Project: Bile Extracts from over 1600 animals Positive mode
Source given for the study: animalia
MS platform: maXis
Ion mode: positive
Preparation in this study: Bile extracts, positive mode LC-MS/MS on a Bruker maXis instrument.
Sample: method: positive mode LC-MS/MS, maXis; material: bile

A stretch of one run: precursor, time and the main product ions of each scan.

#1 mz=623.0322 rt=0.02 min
540.0059,999|623.0311,973|477.9879,350|
558.0179,280|475.9916,232|393.9696,230|
455.9856,193|413.9788,161|415.9702,134|
331.9539,132|541.0073,98|351.9545,83|
289.9426,73|478.9806,56|457.9770,49|
269.9346,44|287.9438,43|373.9668,38|
329.9564,37|559.0165,37|395.9609,35|
311.9465,34

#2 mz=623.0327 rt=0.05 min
540.0058,999|623.0312,943|477.9884,403|
558.0181,327|393.9694,266|475.9934,238|
455.9856,192|413.9770,154|415.9684,148|
331.9533,131|541.0040,125|351.9639,81|
289.9454,78|457.9893,64|287.9469,51|
395.9641,51|478.9872,47|329.9615,43|
373.9682,41|291.9373,39|311.9477,39|
416.9600,39

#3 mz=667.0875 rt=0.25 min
622.0322,999|623.0397,132|623.0235,109|
201.9358,106|477.9928,95|169.9849,80|
621.9118,72|316.9537,69|332.9387,68|
540.0138,65|360.9929,63|624.0193,60|
185.9414,59|399.0087,55|557.9809,55|
185.9690,50|316.9851,49|541.0144,47|
212.0363,46|401.0699,46|281.9956,45|
372.9016,45

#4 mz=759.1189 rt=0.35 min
622.0295,999|121.0685,409|623.0306,177|
138.0883,97|621.8790,44|176.0748,39|
558.0394,39|624.0363,38|139.0813,35|
374.1775,30|444.8142,30|270.1219,29|
394.0661,29|359.0567,29

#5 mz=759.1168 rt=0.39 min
622.0278,999|121.0675,457|623.0289,141|
138.0920,53|621.8638,36|540.0125,27|
624.0421,25|139.0970,20|622.9276,18|
122.0698,17|475.9895,14|477.9726,13|
557.9974,13

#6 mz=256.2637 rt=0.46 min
256.2615,999|179.1207,160|195.1139,83|
167.1225,73|196.0896,72|173.0474,61|
194.1336,59|195.0877,56|212.1612,55|
169.1473,52|146.0623,51

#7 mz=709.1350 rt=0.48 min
622.0306,999|623.0303,167|540.0009,149|
621.8724,109|477.9914,50|237.0985,34|
211.9945,32

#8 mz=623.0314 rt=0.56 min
540.0057,999|623.0320,872|477.9892,397|
558.0159,381|393.9704,252|475.9927,244|
455.9846,208|413.9754,167|415.9705,146|
331.9541,144|541.0061,128|351.9610,88|
457.9784,79|289.9422,70|478.9894,64|
353.9536,52|269.9399,49|395.9701,46|
290.9291,45|373.9636,42|291.9418,41|
391.9704,41

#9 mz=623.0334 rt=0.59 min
540.0060,999|623.0317,884|477.9878,394|
558.0138,318|393.9688,234|475.9961,203|
455.9873,188|413.9774,160|415.9693,145|
541.0093,120|331.9529,107|351.9601,74|
289.9443,74|457.9791,59|287.9506,57|
411.9833,52|373.9634,50|311.9488,49|
559.0212,47|291.9352,45|269.9384,42|
333.9443,40

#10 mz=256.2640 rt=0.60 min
256.2635,999|139.0658,66|141.9770,66|
147.0986,58|162.1041,55|175.0955,55

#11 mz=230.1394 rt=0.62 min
184.1359,999|166.1259,263|185.1384,154|
230.1386,121|167.1311,87|100.0815,60|
179.0893,46|159.0996,42|142.0892,42|
122.0915,40|122.0714,40|149.1213,40|
138.1268,39|148.0112,37|116.0521,37|
148.0791,37|184.0876,37

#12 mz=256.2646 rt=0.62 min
256.2646,999|195.1110,106|151.0915,80|
150.0969,67|165.0007,55

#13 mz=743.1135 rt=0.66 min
622.0237,999|105.0712,274|621.9266,116|
254.0491,104|644.0142,97|540.0180,82|
621.8763,78|623.0148,77|118.0876,59|
106.0723,52|174.0865,51|208.9626,49|
622.9531,47|644.9836,44

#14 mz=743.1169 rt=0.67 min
622.0281,999|105.0720,340|623.0283,129|
122.0999,101|106.0750,91|430.0446,43|
621.8741,43|331.9421,42|299.0680,38|
622.9764,38|123.1068,34|539.9973,34|
212.0028,30|497.2274,30

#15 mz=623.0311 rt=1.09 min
540.0058,999|623.0324,964|477.9883,384|
558.0193,304|475.9931,241|455.9859,220|
393.9698,215|413.9750,160|415.9680,140|
331.9515,112|541.0050,110|289.9431,83|
351.9564,79|457.9864,77|287.9455,58|
353.9529,54|395.9637,51|333.9513,49|
373.9687,49|291.9366,47|245.9390,46|
204.9745,42

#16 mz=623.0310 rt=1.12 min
540.0049,999|623.0312,919|477.9877,385|
558.0160,384|393.9685,226|475.9924,222|
455.9880,212|415.9721,147|541.0057,131|
331.9568,108|413.9745,99|351.9594,97|
457.9832,76|353.9547,58|290.9271,57|
395.9687,57|478.9838,56|289.9414,55|
287.9507,49|291.9393,42|333.9464,41|
204.9786,41

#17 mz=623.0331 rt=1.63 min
540.0059,999|623.0321,929|477.9880,377|
558.0146,346|475.9952,243|393.9696,224|
455.9874,206|413.9787,182|415.9694,141|
541.0101,129|331.9553,114|289.9447,77|
351.9590,72|478.9771,61|291.9366,60|
353.9576,56|457.9839,54|287.9476,49|
373.9650,48|333.9481,45|329.9602,44|
395.9702,41

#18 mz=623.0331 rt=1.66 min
540.0065,999|623.0310,903|477.9897,398|
558.0173,340|475.9905,257|393.9706,209|
455.9881,197|413.9771,134|541.0047,129|
415.9712,129|331.9532,126|351.9618,92|
457.9802,77|289.9435,67|373.9614,63|
291.9376,61|329.9566,50|287.9510,49|
353.9572,44|290.9287,43|395.9652,42|
559.0172,42

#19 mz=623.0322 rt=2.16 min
540.0062,999|623.0328,804|477.9889,411|
558.0143,325|393.9699,252|475.9956,233|
455.9847,205|413.9771,147|415.9737,138|
331.9522,106|541.0122,106|351.9594,93|
289.9445,79|395.9651,65|353.9575,64|
457.9750,62|373.9622,52|287.9458,48|
269.9371,44|478.9911,42|371.9679,42|
290.9277,41

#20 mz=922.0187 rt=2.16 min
922.0217,999|790.0125,69|674.6866,43|
643.9889,41|677.9574,37

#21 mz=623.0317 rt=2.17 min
540.0057,999|623.0312,872|477.9873,453|
558.0162,347|393.9695,274|475.9922,236|
455.9875,207|413.9763,169|415.9753,147|
331.9525,124|541.0083,116|351.9576,92|
289.9442,73|287.9474,70|457.9777,64|
290.9302,63|353.9546,60|395.9624,55|
329.9599,50|373.9653,49|559.0164,44|
247.9355,43

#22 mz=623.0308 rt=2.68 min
540.0059,999|623.0308,909|477.9868,420|
558.0148,384|475.9922,248|393.9657,246|
455.9847,209|415.9731,203|541.0065,160|
331.9543,154|413.9748,146|351.9573,117|
289.9427,107|457.9868,76|329.9594,72|
559.0202,57|353.9564,54|478.9911,54|
395.9692,53|287.9448,49|333.9494,48|
269.9401,47

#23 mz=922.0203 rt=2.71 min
922.0146,999|301.0719,702|302.0716,125|
303.0905,61|671.1437,54|226.0029,54|
349.0250,52

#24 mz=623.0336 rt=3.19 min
540.0057,999|623.0298,895|477.9879,426|
558.0135,378|475.9929,249|393.9710,247|
455.9870,223|415.9720,160|413.9753,138|
331.9532,114|351.9601,108|541.0128,108|
289.9426,82|395.9645,74|457.9829,71|
353.9564,58|291.9373,57|329.9584,56|
478.9819,56|333.9486,55|287.9469,54|
125.9942,50

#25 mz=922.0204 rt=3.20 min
922.0145,999|791.0427,61|526.9603,49

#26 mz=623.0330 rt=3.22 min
540.0063,999|623.0321,820|477.9886,374|
558.0168,319|475.9939,264|393.9696,253|
455.9893,241|413.9759,174|415.9707,168|
331.9548,154|541.0060,152|351.9576,95|
457.9811,82|289.9444,66|353.9551,65|
539.8967,59|291.9367,58|478.9923,56|
395.9691,54|287.9472,53|269.9393,52|
125.9948,52

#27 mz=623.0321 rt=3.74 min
540.0067,999|623.0307,946|477.9872,404|
558.0181,348|475.9936,249|393.9669,224|
455.9886,201|413.9761,164|415.9707,149|
541.0111,128|331.9523,120|351.9609,117|
289.9437,71|269.9368,62|457.9812,52|
559.0192,49|478.9860,48|245.9398,46|
287.9474,45|329.9596,44|373.9633,44|
290.9234,43

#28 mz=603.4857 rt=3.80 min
603.4905,999|519.4215,143|501.4031,105|
520.3960,88|519.3658,75|287.2054,67|
600.3821,61|142.9462,60|430.3201,58|
248.0926,56|105.0829,55|235.0109,50|
568.1059,50|520.4352,50|164.0601,48|
412.3257,48|487.3368,48|116.0450,45|
502.3983,45|190.0965,44|375.2613,43|
519.3253,43

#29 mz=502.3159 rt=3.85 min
502.3146,999|484.3021,619|500.3487,470|
482.3265,267|485.3083,263|112.0907,142|
483.3413,128|485.2726,126|464.3259,115|
500.2827,102|95.0617,97|484.2275,91|
484.1678,76|111.0779,58|486.3200,58|
208.1673,49|208.0607,46|158.0979,45|
217.1172,45|209.1372,44|329.2172,44|
466.3207,43

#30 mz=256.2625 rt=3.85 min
256.2650,999|193.1562,121|121.0619,104|
127.1144,75|113.0596,64|175.1629,57|
215.0135,55|97.0556,51|153.0773,51

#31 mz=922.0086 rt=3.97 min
922.0046,999|218.1036,69|618.2167,60|
755.1349,60|447.2568,58|299.1347,57|
700.2923,56|897.4100,56|708.1957,55

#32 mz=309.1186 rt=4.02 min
146.0614,999|281.1238,443|277.1002,161|
278.1097,151|118.0670,149|147.0629,144|
164.0749,141|249.1001,112|282.1346,111|
277.0691,75|119.0510,69|305.9487,40|
248.1477,38|145.1026,36|186.1615,35|
119.0315,34|162.1360,34

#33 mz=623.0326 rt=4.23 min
540.0067,999|623.0321,901|477.9871,432|
558.0181,344|475.9938,251|393.9689,242|
455.9835,219|413.9785,191|415.9734,156|
541.0097,131|351.9599,109|331.9545,105|
289.9440,98|457.9840,73|287.9503,68|
559.0224,55|353.9577,54|245.9418,54|
291.9409,52|125.9937,52|329.9497,46|
478.9879,46

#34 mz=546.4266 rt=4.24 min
546.4256,999|544.3675,119|543.3727,49|
543.3227,41|544.2457,40|173.1255,39|
487.3305,38|448.3374,37|528.4155,33|
509.1915,31|466.2988,30|404.2776,29|
509.2738,29|335.1268,29|279.1341,28|
107.0938,28|413.2023,28|511.3066,27|
526.3557,27|136.1086,26|95.0912,26|
263.1623,26

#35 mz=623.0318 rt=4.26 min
540.0058,999|623.0342,894|477.9878,351|
558.0155,288|475.9971,208|393.9719,200|
455.9861,146|413.9802,132|541.0103,111|
415.9759,96|331.9533,92|351.9607,79|
457.9885,71|289.9416,59|333.9498,54|
269.9373,49|311.9470,47|559.0279,44|
353.9550,44|274.9359,43|329.9597,38|
349.9663,37

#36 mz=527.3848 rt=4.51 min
527.3828,999|525.3606,113|524.3580,65|
510.2777,50|509.3534,41|448.2398,41|
271.2129,35|524.3093,35|107.0542,35|
187.1442,35|413.2311,33|465.2645,33|
297.2353,32|466.2849,32|411.3308,32|
425.2603,32|509.1743,32|524.2667,32|
127.0631,31|241.1615,31|373.2699,31|
229.1456,29

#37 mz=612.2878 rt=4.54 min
612.2879,999|594.2665,67|595.2726,38|
256.0192,23|148.0122,16|595.2338,16|
556.2515,15|610.3999,14|610.4301,13|
539.2360,12|610.3422,12|609.4144,12|
542.3264,12|578.2842,12|255.9785,11|
576.2800,11|594.1757,11|597.2697,11|
557.2772,11|474.3073,10|598.3015,10|
126.0645,9

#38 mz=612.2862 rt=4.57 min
612.2853,999|256.0120,108|153.0426,99|
594.2892,77|595.2773,59|154.0249,58|
610.3853,55|594.2531,54|610.3376,51|
609.4362,49|239.1725,47|556.2698,44|
279.0633,43|365.1496,39|610.2384,39|
128.0733,38|609.3069,37|149.9890,36|
478.2774,36|142.9315,35|447.2401,35|
109.0938,34

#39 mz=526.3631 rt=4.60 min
510.3575,999|524.3457,845|524.3905,701|
508.3240,691|508.3606,654|168.1034,607|
524.2917,542|490.3556,518|509.3540,500|
511.3535,425|249.1905,406|339.2393,378|
509.3035,378|173.0813,355|512.4230,346|
107.0878,336|411.2119,336|274.0951,332|
366.2247,332|154.0684,327|306.2074,327|
310.1497,322

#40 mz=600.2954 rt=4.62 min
600.2927,999|598.2769,102|598.4161,88|
597.4175,59|149.9978,45|564.2736,43|
557.2048,43|148.0115,42|598.4621,41|
597.2999,32|145.1424,32|188.1474,32|
465.2497,31|544.2767,31|594.2541,30|
197.0837,29|505.1974,29|128.1122,28|
324.1881,28|380.2365,28|401.2791,27|
511.2165,27

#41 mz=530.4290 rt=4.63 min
530.4315,999|527.3811,125|527.3356,80|
528.3690,74|213.1553,54|142.9451,45|
241.2003,41|512.4127,40|514.3334,31|
225.1609,29|307.1006,27|397.3038,27|
432.2749,26|253.1924,25|119.0922,24|
185.1340,24|512.3486,24|416.7312,24|
511.2790,24|408.2870,23|133.1029,22|
199.1443,22

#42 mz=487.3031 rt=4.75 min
487.3040,999|485.3728,143|484.3376,112|
485.3345,86|485.2832,73|298.1229,60|
469.2886,50|133.1030,48|173.1224,43|
185.1314,42|278.8633,41|195.1103,41|
405.2942,40|178.1637,40|365.0620,39|
269.2004,39|195.1426,38|399.2145,38|
469.2258,38|470.1859,37|122.0913,36|
349.2911,36

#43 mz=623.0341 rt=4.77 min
623.0338,999|540.0055,997|477.9882,379|
558.0168,354|393.9682,254|475.9919,235|
455.9840,219|415.9716,166|413.9759,138|
331.9549,114|541.0106,114|289.9431,78|
351.9564,76|457.9802,67|353.9486,58|
478.9965,54|373.9635,53|395.9698,52|
269.9399,47|287.9463,47|309.9517,46|
290.9270,45

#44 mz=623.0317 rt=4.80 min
540.0064,999|623.0312,871|477.9890,350|
558.0163,290|475.9938,220|393.9679,218|
455.9872,196|413.9760,146|541.0065,130|
415.9700,109|331.9521,101|351.9529,85|
457.9857,64|395.9619,52|373.9595,50|
290.9302,48|289.9440,45|291.9412,45|
287.9504,43|245.9358,41|353.9604,37|
269.9346,37

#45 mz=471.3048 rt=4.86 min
471.3055,999|469.3015,117|468.3498,98|
469.3576,95|147.1184,48|468.2477,41|
397.3156,39|201.1689,36|160.1281,32|
143.1121,28|454.2902,28|250.1743,27|
105.0807,25|135.1086,24|289.2115,23|
226.1599,23|179.1469,22|156.0715,21|
453.2668,21|109.0685,21|159.0856,21|
161.1358,20

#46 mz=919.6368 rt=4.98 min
471.3068,999|472.3055,215|413.3015,180|
471.2410,168|395.2981,89|473.3082,87|
431.3024,62|489.3117,60|470.3250,59|
602.3134,58|396.2976,55|414.2986,53|
450.3272,53|493.2867,51|163.1102,49|
263.1506,49|161.0988,48|366.2863,48|
409.1832,48|603.3187,47

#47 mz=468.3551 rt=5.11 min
397.3101,999|450.3348,905|413.3033,566|
395.2918,408|398.3104,401|159.1192,314|
253.1953,310|213.1670,279|451.3444,271|
109.1055,238|241.1885,206|147.1202,193|
414.3060,192|145.1022,189|173.1337,186|
263.1989,181|199.1517,166|143.0910,164|
227.1738,164|415.3125,160|377.2855,155|
269.1960,154

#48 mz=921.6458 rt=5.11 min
471.3073,999|473.3209,372|472.3044,254|
397.3067,150|415.3174,126|474.3271,123|
357.2793,112|469.2939,85|398.3142,57|
413.3039,47|416.3212,44|470.2973,40|
358.2863,35|468.3580,35|414.3063,24|
398.2672,21|469.3604,19|467.3557,17|
339.2705,17|475.3232,15|433.3431,15|
396.2880,14

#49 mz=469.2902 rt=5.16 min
469.2901,999|397.3112,119|413.3068,81|
398.3149,54|145.1046,47|213.1668,40|
395.2962,39|159.1112,38|450.2812,37|
253.1974,35|453.2722,33|199.1503,33|
241.1841,33|395.2780,33|450.3444,32|
467.2808,30|107.0869,30|105.0738,28|
201.1660,25|396.2932,25|379.3048,24|
147.1215,23

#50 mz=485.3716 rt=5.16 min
485.3756,999|482.3635,89|395.2875,87|
483.3661,79|483.3292,71|145.1045,70|
211.1539,55|212.1592,54|189.1161,53|
239.1407,50|467.3456,50|138.1284,49|
197.1437,49|413.3116,46|161.1245,46|
286.1118,44|258.1857,43|271.1739,43|
124.0129,42|162.1013,42|189.1636,42|
285.1862,42

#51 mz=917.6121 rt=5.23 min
469.2910,999|471.3052,735|470.2958,292|
473.3198,191|472.3098,174|431.3143,123|
415.3173,121|413.3053,59|432.3195,47|
429.3004,37|474.3256,35|487.3050,34|
414.3090,30|416.3215,29|430.3022,27|
395.2935,23|397.3108,20|468.3680,18|
510.3223,17|433.3255,11|466.3562,11

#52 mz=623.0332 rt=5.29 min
540.0046,999|623.0333,930|558.0166,367|
477.9876,361|393.9707,261|455.9849,255|
475.9934,254|415.9701,181|413.9777,175|
331.9543,146|541.0111,122|351.9625,109|
457.9853,75|353.9512,70|287.9459,65|
269.9409,64|289.9442,60|291.9384,54|
125.9942,54|394.9659,50|373.9642,48|
371.9663,45

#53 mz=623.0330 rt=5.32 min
540.0060,999|623.0301,967|477.9895,453|
558.0184,337|393.9702,279|455.9870,246|
475.9926,243|413.9743,158|331.9538,134|
415.9695,115|541.0086,115|351.9592,114|
457.9808,77|289.9426,77|290.9274,62|
333.9451,58|373.9675,58|269.9349,57|
287.9488,56|559.0132,51|353.9565,50|
352.9427,45

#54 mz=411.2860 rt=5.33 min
395.2985,999|211.1454,726|393.2567,653|
254.1887,601|253.1980,593|183.1155,566|
130.0939,523|159.1012,506|310.2396,467|
109.1084,459|143.0885,459|253.1519,459|
337.2489,459|171.1095,450|197.1281,445|
140.0693,432|191.1409,424|309.2407,415|
184.1308,402|309.2647,389|105.0711,380|
201.1116,376

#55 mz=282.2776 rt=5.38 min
282.2747,999|252.2673,417|264.2644,371|
265.2729,178|105.0693,103|252.2412,100|
253.2706,92|97.0989,90|95.0892,74|
280.2913,64|107.0903,64|181.0811,59|
222.1462,57|211.1568,55|110.1027,55|
128.0577,54

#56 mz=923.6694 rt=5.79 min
473.3242,999|473.3027,928|471.3076,535|
922.0252,431|474.3263,340|921.9651,259|
473.2506,195|472.3003,141|921.8964,119|
507.2961,64|474.2298,63|698.7785,63|
469.3188,62|473.1829,57|155.0791,56|
162.1001,54|398.3117,53|399.3109,52|
339.2730,50|801.4703,50|472.2135,50

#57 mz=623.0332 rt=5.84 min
540.0077,999|623.0314,894|477.9902,406|
558.0201,302|393.9689,244|475.9927,242|
455.9868,235|331.9550,146|415.9717,142|
541.0052,130|413.9770,97|457.9873,75|
478.9823,69|351.9635,67|391.9789,59|
329.9649,57|289.9389,54|353.9534,54|
291.9375,53|290.9245,53|559.0197,49|
393.9090,46

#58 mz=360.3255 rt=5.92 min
133.0668,999|147.0815,672|135.0808,310|
161.0969,283|150.0933,118|121.0666,75|
136.0835,58|105.0759,49|134.0605,48|
343.3016,48|119.0855,46|133.0362,45|
148.0890,40|122.0745,38|133.0182,37|
107.0542,36|109.0694,36|148.0650,35|
171.0979,34|344.3004,29|117.0705,27|
95.9508,25

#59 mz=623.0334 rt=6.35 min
540.0056,999|623.0320,847|477.9873,380|
558.0121,365|393.9698,289|455.9857,245|
475.9925,226|413.9759,152|415.9716,146|
331.9543,123|289.9414,105|351.9628,87|
457.9869,84|541.0075,78|478.9815,72|
373.9659,67|311.9496,58|290.9255,57|
353.9531,55|291.9342,54|329.9511,51|
333.9522,48

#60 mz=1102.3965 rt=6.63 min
644.0113,999|481.3558,239|645.0191,147|
482.3727,53|643.8582,44|482.3106,43|
483.3654,39|135.0037,22|646.0186,21|
481.2735,21|186.0720,20|522.3936,20|
644.8331,18|1011.1349,15|740.3395,15|
372.9301,14

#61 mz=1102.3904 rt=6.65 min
644.0118,999|481.3594,366|645.0151,142|
482.3751,122|499.3689,54|643.8056,45|
226.9525,43|481.2780,40|343.2265,38|
664.3090,27|643.7679,27|967.7870,26|
531.2182,24

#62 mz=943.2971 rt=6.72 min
322.2699,999|323.2731,157|644.0157,117|
322.1754,52|184.0694,38|324.2724,32|
611.2303,28|560.3424,18|324.2399,18

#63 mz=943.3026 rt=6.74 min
322.2710,999|323.2780,204|644.0175,123|
322.1995,53|226.9518,32|343.2212,29|
200.9558,28|643.8718,27|317.1013,26|
133.1045,25
